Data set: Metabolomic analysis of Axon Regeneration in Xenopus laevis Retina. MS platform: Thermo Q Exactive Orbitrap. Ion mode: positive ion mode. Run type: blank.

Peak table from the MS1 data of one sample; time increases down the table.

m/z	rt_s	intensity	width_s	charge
555.1627	147	9.5e4	20	-
202.0546	147	8.9e4	24	-
345.2451	147	8.7e4	6	-
139.0864	147	8.3e4	27	-
352.2321	147	8.1e4	19	-
69.7726	147	7.7e4	59	-
128.1263	147	7.2e4	10	-
115.0867	147	7.1e4	34	-
144.1017	147	6.4e4	45	-
480.2891	147	6.4e4	5	-
131.0637	147	6.0e4	9	-
178.1224	147	5.9e4	31	-
163.1326	147	5.6e4	13	-
80.0374	147	5.4e4	20	-
211.1730	147	5.0e4	18	-
196.1541	148	1.3e5	60	-
366.1975	148	1.1e5	10	-
199.1802	148	8.0e4	118	-
164.1432	148	5.7e4	27	-
179.1275	148	5.6e4	13	-
125.0709	148	4.9e4	14	-
243.0822	148	4.3e4	10	-
240.1437	150	5.0e4	32	-
83.0565	151	3.3e5	12	-
100.0760	151	7.0e4	53	-
122.0812	152	8.1e4	101	-
158.1173	152	4.9e4	6	-
95.0591	154	1.3e5	32	-
312.2890	155	3.8e5	9	-
144.1381	155	2.3e5	17	-
634.4514	155	2.0e5	23	-
172.1693	155	1.9e5	9	-
272.2942	155	1.5e5	13	-
220.2056	155	1.4e5	140	-
167.1540	155	1.3e5	9	-
571.1209	155	1.2e5	9	-
255.1562	155	1.2e5	10	-
366.1610	155	9.8e4	32	-
310.2580	155	9.8e4	13	-
283.1746	155	9.6e4	6	-
